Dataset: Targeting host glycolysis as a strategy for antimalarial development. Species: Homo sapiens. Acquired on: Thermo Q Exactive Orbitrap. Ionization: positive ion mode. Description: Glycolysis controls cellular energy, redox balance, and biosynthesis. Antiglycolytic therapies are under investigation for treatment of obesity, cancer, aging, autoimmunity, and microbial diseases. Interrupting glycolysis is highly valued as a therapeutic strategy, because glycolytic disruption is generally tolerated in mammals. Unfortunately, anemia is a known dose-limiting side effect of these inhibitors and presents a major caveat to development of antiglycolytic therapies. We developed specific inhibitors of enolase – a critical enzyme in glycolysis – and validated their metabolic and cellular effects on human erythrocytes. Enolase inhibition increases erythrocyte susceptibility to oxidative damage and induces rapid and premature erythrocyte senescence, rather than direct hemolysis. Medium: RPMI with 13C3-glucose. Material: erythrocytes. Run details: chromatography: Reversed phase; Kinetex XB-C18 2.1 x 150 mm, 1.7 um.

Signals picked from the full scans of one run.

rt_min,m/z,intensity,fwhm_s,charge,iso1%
0.96,99.014,5.7e4,10,-,-
0.97,89.508,1.7e5,6,-,-
0.98,90.948,2.1e5,43,-,-
0.98,198.209,1.6e5,5,-,-
0.98,97.512,1.3e5,41,-,-
0.98,181.988,1.3e5,9,-,-
0.99,159.014,2.5e5,5,-,-
0.99,102.116,2.3e5,7,-,-
0.99,114.988,2.3e5,4,-,-
0.99,228.945,1.8e5,3,-,-
0.99,156.975,1.7e5,3,-,-
0.99,120.981,1.6e5,7,-,-
0.99,209.934,1.5e5,4,-,-
0.99,229.942,1.1e5,3,-,-
0.99,204.051,1.1e5,3,-,-
0.99,79.520,1.1e5,9,-,-
1.00,255.939,2.8e5,4,-,-
1.00,177.025,2.5e5,5,-,-
1.00,203.007,2.4e5,5,-,-
1.00,137.012,2.4e5,4,-,-
1.00,186.061,2.3e5,5,-,-
1.00,172.046,2.2e5,5,-,-
1.00,293.971,1.8e5,3,-,-
1.00,170.030,1.8e5,4,-,-
1.00,285.155,1.7e5,4,-,-
1.00,172.181,1.7e5,7,-,-
1.00,263.010,1.6e5,3,-,-
1.00,134.996,1.6e5,3,-,-
1.00,124.025,1.6e5,3,-,-
1.00,147.025,1.4e5,3,-,-
1.00,101.532,1.4e5,4,-,-
1.00,158.012,1.4e5,3,-,-
1.00,232.923,1.4e5,3,-,-
1.00,160.028,1.3e5,3,-,-
1.00,108.558,1.3e5,3,-,-
1.00,193.082,1.2e5,3,-,-
1.00,154.005,1.2e5,3,-,-
1.00,184.961,1.1e5,45,-,-
1.01,165.051,2.5e5,5,-,-
1.01,182.963,2.4e5,3,-,-
1.01,239.967,2.3e5,5,-,-
1.01,114.559,2.1e5,5,-,-
1.01,95.546,2.0e5,5,-,-
1.01,157.170,2.0e5,7,-,-
1.01,171.044,1.9e5,3,-,-
1.01,257.977,1.9e5,3,-,-
1.01,92.542,1.9e5,3,-,-
1.01,183.062,1.8e5,4,-,-
1.01,190.989,1.6e5,3,-,-
1.01,115.012,1.6e5,5,-,-
1.01,96.535,1.6e5,4,-,-
1.01,175.045,1.5e5,3,-,-
1.01,214.005,1.5e5,3,-,-
1.01,132.051,1.2e5,4,-,-
1.01,231.971,1.2e5,3,-,-
1.01,234.181,1.2e5,3,-,-
1.03,89.546,1.8e5,4,-,-
1.03,309.975,1.5e5,3,-,-
1.03,287.959,1.4e5,3,-,-
1.04,268.948,1.6e5,4,-,-
1.04,288.956,1.3e5,3,-,-
1.04,159.149,1.1e5,3,-,-
1.05,171.099,2.5e5,7,-,-
1.05,204.220,1.7e5,3,-,-
1.05,350.885,1.6e5,4,-,-
1.05,245.234,1.3e5,5,-,-
1.05,270.957,1.0e5,5,-,-
1.05,213.110,8.1e4,4,-,-
1.06,402.899,2.3e5,4,-,-
1.06,470.886,1.9e5,3,-,-
1.06,284.934,1.5e5,3,-,-
1.06,291.976,1.5e5,3,-,-
1.06,502.834,1.3e5,3,-,-
1.06,141.139,1.3e5,6,-,-
1.06,554.848,1.2e5,3,-,-
1.06,213.146,1.1e5,5,-,-
1.07,177.061,2.8e5,5,-,-
1.07,408.919,1.1e5,3,-,-
1.08,122.919,1.9e5,4,-,-
1.08,492.881,1.9e5,3,-,-
1.08,340.932,1.7e5,3,-,-
1.08,644.829,1.7e5,3,-,-
1.08,187.073,1.4e5,7,-,-
1.08,560.868,1.3e5,3,-,-
1.08,102.999,8.2e4,3,-,-
1.09,576.842,2.7e5,3,-,-
1.09,692.752,2.7e5,4,-,-
1.09,660.803,2.7e5,4,-,-
1.09,404.828,2.6e5,4,-,-
1.09,245.079,2.5e5,8,-,-
1.09,556.777,2.5e5,3,-,-
1.09,760.739,2.5e5,4,-,-
1.09,336.844,2.4e5,5,-,-
1.09,474.813,2.4e5,4,-,-
1.09,744.765,2.2e5,4,-,-
1.09,237.146,2.0e5,8,-,-
1.09,828.726,2.0e5,3,-,-
1.09,844.700,1.9e5,3,-,-
1.09,610.788,1.8e5,3,-,-
1.09,488.790,1.8e5,4,-,-
